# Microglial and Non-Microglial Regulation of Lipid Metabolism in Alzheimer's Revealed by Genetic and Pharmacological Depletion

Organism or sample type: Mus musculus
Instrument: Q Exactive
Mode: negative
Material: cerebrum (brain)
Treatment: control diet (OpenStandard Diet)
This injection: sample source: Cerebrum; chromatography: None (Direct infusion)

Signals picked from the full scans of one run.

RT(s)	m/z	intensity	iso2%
9	577.348	2.5e4	-
9	845.562	2.4e4	-
9	754.571	2.2e4	-
9	991.914	3.7e4	-
9	812.541	3.4e4	-
9	618.963	3.3e4	-
9	673.551	2.5e4	-
10	747.476	3.7e4	-
10	568.967	3.2e4	-
10	904.927	3.1e4	-
10	718.957	2.5e4	-
10	907.529	2.3e4	-
10	727.506	5.8e4	-
10	724.429	4.2e4	-
10	800.929	3.4e4	-
10	760.483	3.4e4	-
10	739.505	3.3e4	-
10	843.431	3.3e4	-
10	667.321	2.7e4	-
10	864.565	2.4e4	-
10	805.518	2.4e4	-
11	804.403	3.3e4	-
12	761.992	4.8e4	-
14	842.587	2.6e4	-
14	735.977	2.3e4	-
15	841.499	2.3e4	-
16	815.560	3.0e4	-
16	650.401	2.2e4	-
17	744.551	3.3e4	-
17	603.473	2.5e4	-
17	603.320	2.4e4	-
17	842.525	2.9e4	-
17	957.785	2.8e4	-
17	824.573	2.4e4	-
18	850.520	3.5e4	-
18	800.930	3.0e4	-
18	674.947	2.8e4	-
18	776.433	3.0e4	-
18	848.635	2.7e4	-
18	749.528	2.4e4	-
19	812.539	3.7e4	-
19	804.535	3.9e4	-
19	747.476	3.5e4	-
19	762.345	2.4e4	-
20	749.491	6.9e4	-
20	790.549	5.9e4	-
20	724.482	4.5e4	-
20	728.008	4.3e4	-
20	736.483	4.1e4	-
20	802.556	4.0e4	-
20	786.562	3.8e4	-
20	739.505	3.0e4	-
20	743.438	2.9e4	-
20	772.482	2.8e4	-
20	723.475	2.6e4	-
20	774.525	2.5e4	-
20	809.549	2.4e4	-
20	619.413	9.4e4	-
20	735.476	3.1e4	-
20	780.527	3.0e4	-
20	572.351	2.9e4	-
20	751.502	2.7e4	-
20	724.497	2.5e4	-
20	876.583	2.3e4	-
21	761.490	5.7e4	-
21	812.538	4.9e4	-
21	700.525	2.7e4	-
21	682.474	2.4e4	-
21	798.481	2.4e4	-
21	861.638	2.5e4	-
21	803.560	2.4e4	-
21	943.799	2.4e4	-
22	747.976	2.6e4	-
23	738.499	5.7e4	-
23	773.992	3.1e4	-
23	772.482	3.0e4	-
23	684.941	2.8e4	-
23	805.518	2.7e4	-
23	760.483	4.2e4	-
23	653.305	2.3e4	-
24	766.393	3.0e4	-
24	750.933	2.9e4	-
24	557.379	2.6e4	-
24	861.592	2.5e4	-
25	591.949	2.8e4	-
26	760.984	3.1e4	-
26	683.468	2.9e4	-
26	621.338	2.8e4	-
26	892.642	2.7e4	-
26	680.361	2.6e4	-
26	904.927	2.5e4	-
26	803.517	2.3e4	-
26	813.544	2.4e4	-
26	618.963	2.4e4	-
26	601.359	2.3e4	-
27	748.984	3.6e4	-
27	725.490	3.2e4	-
27	770.502	2.9e4	-
27	605.380	2.5e4	-
27	848.634	2.5e4	-
29	735.474	3.3e4	-
29	661.427	2.5e4	-
29	708.934	2.4e4	-
29	712.438	2.3e4	-
30	727.000	2.9e4	-
30	794.946	2.5e4	-
30	723.454	4.5e4	-
30	812.537	3.5e4	-
30	743.438	2.6e4	-
30	854.494	2.4e4	-
30	724.264	2.2e4	-
31	773.992	3.4e4	-
31	620.416	3.0e4	-
31	728.008	2.6e4	-
32	577.439	2.3e4	-
33	749.528	2.5e4	-
34	693.442	2.7e4	-
34	624.297	2.4e4	-
34	792.542	2.5e4	-
34	975.917	2.2e4	-
35	618.963	2.3e4	-
35	776.433	2.5e4	-
36	958.937	2.3e4	-
40	841.930	2.3e4	-
43	708.934	2.2e4	-
44	844.943	2.3e4	-
44	574.973	2.2e4	-
46	901.540	3.1e4	-
46	639.296	2.8e4	-
46	747.977	2.6e4	-
46	850.547	2.4e4	-
46	815.560	2.2e4	-
47	812.538	2.6e4	-
47	683.468	2.3e4	-
50	812.539	3.6e4	-
50	586.494	2.3e4	-
58	776.555	2.4e4	-
59	812.536	2.7e4	-
59	728.008	2.3e4	-
59	988.840	2.3e4	-
61	735.977	2.3e4	-
62	783.929	2.6e4	-
62	578.912	2.5e4	-
63	672.952	2.6e4	-
66	761.490	6.8e4	-
66	863.607	6.8e4	-
66	737.490	6.7e4	-
66	739.000	4.6e4	-
66	726.498	4.5e4	-
66	724.482	4.2e4	-
66	812.538	3.7e4	-
66	807.546	3.7e4	-
66	773.490	3.6e4	-
66	735.476	3.5e4	-
66	892.614	3.1e4	-
66	603.320	2.6e4	-
66	838.536	2.5e4	-
66	721.499	2.9e4	-
66	840.562	2.6e4	-
66	836.941	2.4e4	-
66	741.377	2.3e4	-
67	724.447	2.2e4	-
67	748.482	4.6e4	-
67	812.541	4.5e4	-
67	761.992	4.1e4	-
67	742.440	3.6e4	-
67	806.494	3.4e4	-
67	861.545	3.4e4	-
67	599.377	2.9e4	-
67	876.620	2.8e4	-
67	802.512	2.7e4	-
67	620.416	2.4e4	-
67	988.839	2.2e4	-
68	725.490	4.5e4	-
68	737.992	4.1e4	-
68	760.483	3.8e4	-
68	842.587	3.2e4	-
68	864.565	2.5e4	-
68	772.984	2.3e4	-
68	791.936	7.3e4	-
69	952.929	2.5e4	-
69	792.543	2.3e4	-
69	920.922	1.3e5	-
69	688.946	6.5e4	-
69	708.943	4.2e4	-
70	655.949	2.9e4	-
70	611.283	2.3e4	-
72	886.920	6.2e4	-
72	786.928	4.2e4	-
72	961.884	3.2e4	-
72	821.933	2.9e4	-
72	574.973	2.7e4	-
72	741.376	2.3e4	-
73	786.944	2.4e4	-
73	584.961	2.8e4	-
73	795.899	2.2e4	-
74	722.949	3.9e4	-
74	570.962	3.7e4	-
74	602.969	2.9e4	-
74	721.940	2.6e4	-
